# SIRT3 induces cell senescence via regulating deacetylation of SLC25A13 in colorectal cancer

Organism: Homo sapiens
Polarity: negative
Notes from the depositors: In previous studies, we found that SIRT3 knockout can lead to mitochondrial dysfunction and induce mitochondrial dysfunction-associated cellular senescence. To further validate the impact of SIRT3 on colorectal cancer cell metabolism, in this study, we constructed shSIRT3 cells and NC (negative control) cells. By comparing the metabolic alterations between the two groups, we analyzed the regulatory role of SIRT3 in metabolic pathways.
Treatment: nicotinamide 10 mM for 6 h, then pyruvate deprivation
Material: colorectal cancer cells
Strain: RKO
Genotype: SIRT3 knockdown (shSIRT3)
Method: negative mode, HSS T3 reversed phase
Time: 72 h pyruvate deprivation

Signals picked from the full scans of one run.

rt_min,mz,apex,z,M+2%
12.13,852.572,4.8e5,-,-
12.13,810.526,4.8e5,-,-
12.13,829.639,2.9e5,-,-
12.13,286.183,2.8e5,-,-
12.13,150.065,2.0e5,-,-
12.15,834.526,1.9e6,1,18
12.15,786.526,9.6e5,1,-
12.15,552.328,8.5e5,1,-
12.15,488.079,5.3e5,-,-
12.15,580.233,3.6e5,1,-
12.15,528.271,3.3e5,-,-
12.15,883.530,3.2e5,1,-
12.15,164.033,2.1e5,-,-
12.15,116.922,1.9e5,-,-
12.16,305.247,2.5e5,-,-
12.16,241.180,2.4e5,-,-
12.16,283.227,1.9e5,-,-
12.16,792.601,1.9e5,-,-
12.18,816.572,3.3e5,-,-
12.19,271.227,1.8e6,1,-
12.19,584.318,7.9e5,1,-
12.19,422.266,5.6e5,-,-
12.19,116.922,2.1e5,-,-
12.21,383.188,2.7e5,-,-
12.23,99.924,2.3e6,-,-
12.23,610.333,1.4e6,1,-
12.23,343.226,7.0e5,1,-
12.23,311.221,4.2e5,-,-
12.23,404.149,2.4e5,-,-
12.24,132.922,2.0e6,-,-
12.24,270.206,7.3e5,-,-
12.24,460.281,2.2e5,-,-
12.26,239.066,5.4e5,-,-
12.26,287.221,2.6e5,-,-
12.26,267.195,2.4e5,-,-
12.27,221.153,1.8e6,-,-
12.27,640.344,2.1e5,-,-
12.27,203.938,2.1e5,-,-
12.31,205.965,3.7e5,-,-
12.31,194.972,1.9e5,-,-
12.32,196.023,2.8e5,-,-
12.34,345.242,4.6e5,-,-
12.35,84.007,1.8e6,-,-
12.35,498.353,7.7e5,-,-
12.35,371.151,4.9e5,-,-
12.35,173.117,1.8e5,-,-
12.37,243.195,2.2e6,-,-
12.37,610.333,1.7e6,1,-
12.37,313.237,1.6e6,1,-
12.37,142.927,1.2e6,-,-
12.37,136.890,8.3e5,-,-
12.37,552.328,5.4e5,1,-
12.39,355.157,2.3e6,1,-
12.39,321.242,1.3e6,-,-
12.39,568.323,1.2e6,1,-
12.39,409.202,1.1e6,1,-
12.39,506.323,8.8e5,1,-
12.39,158.071,8.4e5,-,-
12.39,447.331,7.8e5,-,-
12.39,343.226,7.0e5,-,-
12.39,394.331,4.7e5,-,-
12.39,594.393,4.2e5,-,-
12.39,187.105,2.0e5,-,-
12.39,377.191,1.9e5,-,-
12.40,255.231,5.1e5,-,-
12.40,293.175,4.2e5,-,-
12.40,213.014,3.6e5,-,-
12.40,199.132,3.1e5,-,-
12.40,384.159,2.8e5,-,-
12.40,188.056,2.1e5,-,-
12.42,293.211,1.5e6,-,-
12.42,277.143,1.4e6,-,-
12.42,552.201,2.1e5,-,-
12.44,145.050,1.7e6,-,-
12.44,578.217,4.4e5,1,-
12.44,158.045,2.5e5,-,-
12.45,183.933,1.3e6,-,-
12.48,269.211,2.3e6,1,-
12.48,134.893,2.3e6,-,-
12.48,317.211,2.2e6,1,-
12.48,271.227,1.6e6,-,-
12.48,528.307,9.0e5,1,-
12.48,115.914,5.4e5,-,-
12.48,448.281,2.1e5,-,-
12.50,325.273,5.0e5,-,-
12.50,397.167,4.9e5,-,-
12.50,130.927,4.0e5,-,-
12.50,94.003,3.3e5,-,-
12.50,346.285,3.3e5,-,-
12.50,108.018,3.3e5,-,-
12.50,78.957,2.9e5,-,-
12.50,138.029,2.0e5,-,-
12.50,112.013,2.0e5,-,-
12.50,494.287,1.8e5,-,-
12.52,134.045,1.8e6,-,-
12.52,338.232,1.5e6,-,-
12.52,312.253,1.0e6,1,-
12.52,279.159,5.8e5,-,-
12.52,489.275,4.5e5,1,-
12.52,347.258,4.4e5,-,-
12.52,315.253,4.1e5,-,-
12.52,97.929,3.1e5,-,-
12.52,101.922,2.5e5,-,-
12.52,369.250,2.3e5,-,-
12.52,355.235,2.3e5,-,-
12.52,341.195,2.1e5,-,-
12.52,402.143,2.1e5,-,-
12.52,144.927,2.1e5,-,-
12.52,325.237,1.9e5,-,-
12.53,313.237,2.2e6,1,-
12.53,352.248,2.1e6,1,-
12.53,114.932,1.7e6,-,-
12.53,340.248,1.5e6,-,-
12.53,700.526,1.4e6,1,10
12.53,744.551,1.4e6,-,-
12.53,740.521,1.4e6,1,-
12.53,311.221,1.1e6,-,-
12.53,748.523,1.1e6,1,-
12.53,750.542,8.9e5,1,19
12.53,326.232,8.8e5,1,-
12.53,366.263,8.1e5,-,-
12.53,231.930,8.0e5,-,-
12.53,398.253,7.9e5,-,-
12.53,171.101,6.9e5,-,-
12.53,738.505,6.4e5,1,-
12.53,327.216,6.2e5,-,-
12.53,384.274,6.0e5,-,-
12.53,726.541,5.9e5,1,-
12.53,324.253,5.8e5,-,-
12.53,400.146,5.3e5,-,-
12.53,468.180,5.2e5,-,-
12.53,377.271,5.0e5,-,-
12.53,773.531,4.8e5,-,-
12.53,321.242,4.8e5,-,-
12.53,382.258,4.7e5,-,-
12.53,712.489,4.1e5,1,-
12.53,199.096,3.9e5,-,-
12.53,506.287,3.9e5,1,-
12.53,336.253,3.8e5,-,-
12.53,329.232,3.7e5,-,-
12.53,306.242,3.7e5,-,-
12.53,762.501,3.7e5,-,-
12.53,134.920,2.8e5,-,-
12.53,322.237,2.7e5,-,-
12.53,698.510,2.6e5,-,-
12.53,732.516,2.6e5,-,-
12.53,728.520,2.5e5,-,-
12.53,257.211,2.5e5,-,-
12.53,788.519,2.3e5,-,-
12.53,112.002,2.2e5,-,-
12.53,338.269,2.2e5,-,-
12.53,730.536,1.9e5,-,-
12.55,714.505,2.3e6,1,-
12.55,142.927,2.1e6,-,-
12.55,101.932,2.0e6,-,-
12.55,370.276,1.8e6,1,-
12.55,692.617,1.6e6,1,12
12.55,165.017,1.5e6,-,-
12.55,722.511,1.4e6,1,24
12.55,327.253,1.0e6,-,-
12.55,766.536,1.0e6,1,27
12.55,383.290,1.0e6,-,-
12.55,764.520,9.0e5,1,-
12.55,865.499,8.9e5,1,27
12.55,410.175,7.4e5,1,-
12.55,98.937,6.9e5,-,-
12.55,688.489,6.8e5,1,-
12.55,269.130,6.8e5,1,-
12.55,248.972,4.8e5,-,-
12.55,746.510,4.8e5,1,-
12.55,594.339,4.5e5,-,-
12.55,435.249,3.8e5,-,-
12.55,309.242,3.8e5,-,-
12.55,102.930,3.7e5,-,-
12.55,672.495,3.3e5,-,-
12.55,250.144,3.2e5,-,-
12.55,580.492,2.9e5,-,-
12.55,686.473,2.5e5,-,-
12.55,355.284,2.5e5,-,-
12.55,666.602,2.3e5,-,-
12.55,218.102,2.2e5,-,-
12.55,301.070,2.0e5,-,-
12.56,133.922,7.9e5,-,-
12.56,379.178,6.0e5,-,-
12.56,383.178,4.1e5,-,-
12.56,374.245,3.8e5,-,-
12.56,281.065,3.0e5,-,-
12.56,147.028,3.0e5,-,-
12.56,709.608,2.7e5,-,-
12.58,251.128,1.7e6,-,-
12.58,388.154,1.6e6,1,-
12.58,295.226,1.2e6,1,-
12.58,319.226,1.1e6,-,-
12.58,333.219,3.8e5,-,-
12.58,135.893,3.4e5,-,-
12.58,399.183,3.3e5,-,-
12.58,141.018,2.2e5,-,-
12.59,323.170,1.3e6,-,-
12.61,345.242,4.7e5,-,-
12.63,531.164,4.6e5,-,-
